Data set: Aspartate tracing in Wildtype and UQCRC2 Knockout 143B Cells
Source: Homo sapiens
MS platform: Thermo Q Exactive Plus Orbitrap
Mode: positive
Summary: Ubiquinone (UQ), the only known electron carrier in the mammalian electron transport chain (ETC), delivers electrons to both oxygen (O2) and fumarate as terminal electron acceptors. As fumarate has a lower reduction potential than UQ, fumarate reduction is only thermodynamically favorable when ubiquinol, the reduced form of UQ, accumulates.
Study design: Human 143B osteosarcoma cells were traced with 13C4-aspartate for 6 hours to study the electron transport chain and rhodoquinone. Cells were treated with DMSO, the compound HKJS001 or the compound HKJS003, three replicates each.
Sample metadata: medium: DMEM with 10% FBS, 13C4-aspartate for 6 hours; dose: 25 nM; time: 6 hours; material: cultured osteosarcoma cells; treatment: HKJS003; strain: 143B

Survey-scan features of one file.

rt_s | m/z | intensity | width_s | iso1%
806 | 280.104 | 2.3e4 | 13 | -
808 | 151.086 | 4.4e4 | 82 | -
808 | 358.233 | 3.3e4 | 34 | -
808 | 221.117 | 3.1e4 | 29 | -
809 | 164.128 | 3.1e4 | 9 | -
809 | 288.195 | 2.6e4 | 13 | -
809 | 213.148 | 2.5e4 | 12 | -
811 | 157.086 | 3.8e4 | 68 | -
811 | 241.216 | 3.2e4 | 16 | -
811 | 262.180 | 2.8e4 | 15 | -
811 | 195.101 | 2.7e4 | 13 | -
812 | 243.185 | 4.5e4 | 25 | -
812 | 308.279 | 4.0e4 | 25 | -
812 | 238.167 | 3.4e4 | 20 | -
812 | 420.331 | 3.3e4 | 26 | -
812 | 233.173 | 3.0e4 | 15 | -
812 | 332.185 | 2.7e4 | 12 | -
812 | 162.091 | 2.5e4 | 10 | -
814 | 198.112 | 3.9e4 | 26 | -
814 | 177.127 | 3.8e4 | 120 | -
814 | 758.219 | 3.1e4 | 15 | -
814 | 342.300 | 2.7e4 | 10 | -
814 | 202.122 | 2.2e4 | 10 | -
815 | 206.138 | 3.1e4 | 12 | -
815 | 211.169 | 3.0e4 | 55 | -
815 | 220.169 | 3.0e4 | 13 | -
815 | 173.165 | 2.6e4 | 22 | -
815 | 212.149 | 2.6e4 | 18 | -
816 | 188.107 | 3.7e4 | 127 | -
816 | 227.164 | 3.3e4 | 20 | -
819 | 263.081 | 3.9e4 | 64 | -
819 | 352.305 | 3.7e4 | 82 | -
819 | 219.174 | 3.1e4 | 10 | -
819 | 335.278 | 2.9e4 | 15 | -
819 | 211.133 | 2.8e4 | 10 | -
819 | 181.086 | 2.3e4 | 16 | -
821 | 189.134 | 8.5e4 | 23 | -
821 | 92.058 | 3.4e4 | 92 | -
821 | 280.104 | 3.2e4 | 13 | -
821 | 103.087 | 2.8e4 | 12 | -
821 | 127.123 | 2.7e4 | 9 | -
821 | 138.102 | 2.4e4 | 16 | -
822 | 157.079 | 2.1e5 | 9 | -
822 | 88.078 | 2.0e5 | 7 | -
822 | 185.110 | 1.5e5 | 6 | -
822 | 90.080 | 3.0e4 | 16 | -
822 | 178.086 | 2.9e4 | 10 | -
822 | 110.097 | 2.8e4 | 10 | -
825 | 164.930 | 4.5e4 | 120 | -
825 | 261.196 | 2.6e4 | 15 | -
827 | 204.123 | 3.4e4 | 23 | -
828 | 126.128 | 3.5e4 | 38 | -
828 | 139.086 | 3.3e4 | 23 | -
828 | 197.117 | 3.0e4 | 15 | -
830 | 537.165 | 2.9e4 | 18 | -
830 | 227.154 | 2.8e4 | 15 | -
830 | 233.967 | 2.7e4 | 23 | -
830 | 164.070 | 2.6e4 | 13 | -
831 | 332.185 | 3.1e4 | 23 | -
833 | 144.927 | 3.5e4 | 50 | -
833 | 201.123 | 3.4e4 | 39 | -
833 | 100.040 | 3.2e4 | 19 | -
833 | 177.086 | 2.5e4 | 13 | -
834 | 160.116 | 4.0e4 | 64 | -
834 | 135.117 | 3.1e4 | 25 | -
834 | 214.253 | 2.8e4 | 10 | -
834 | 197.153 | 2.5e4 | 16 | -
835 | 171.157 | 6.1e4 | 26 | -
835 | 123.060 | 3.5e4 | 47 | -
835 | 374.324 | 2.8e4 | 12 | -
837 | 137.025 | 3.6e4 | 34 | -
837 | 165.102 | 2.9e4 | 15 | -
837 | 288.195 | 2.3e4 | 7 | -
838 | 179.106 | 3.2e4 | 47 | -
838 | 225.185 | 3.0e4 | 38 | -
838 | 127.123 | 2.5e4 | 10 | -
840 | 162.091 | 2.9e4 | 29 | -
840 | 264.195 | 2.7e4 | 12 | -
840 | 287.240 | 2.5e4 | 15 | -
841 | 124.041 | 1.1e5 | 32 | -
841 | 235.080 | 3.6e4 | 9 | -
841 | 196.118 | 3.5e4 | 34 | -
841 | 241.216 | 3.0e4 | 29 | -
841 | 371.339 | 2.9e4 | 19 | -
843 | 211.096 | 3.3e4 | 13 | -
843 | 283.226 | 2.7e4 | 20 | -
843 | 140.082 | 2.3e4 | 15 | -
843 | 229.143 | 2.2e4 | 15 | -
846 | 90.018 | 3.9e4 | 198 | -
846 | 214.158 | 3.4e4 | 38 | -
846 | 181.086 | 2.6e4 | 15 | -
847 | 364.226 | 3.2e4 | 57 | -
847 | 213.148 | 3.0e4 | 35 | -
847 | 420.331 | 2.5e4 | 13 | -
847 | 147.080 | 2.3e4 | 7 | -
850 | 122.096 | 4.1e4 | 139 | -
850 | 335.278 | 3.2e4 | 23 | -
850 | 212.108 | 3.1e4 | 39 | -
850 | 164.070 | 3.1e4 | 9 | -
850 | 265.216 | 3.0e4 | 42 | -
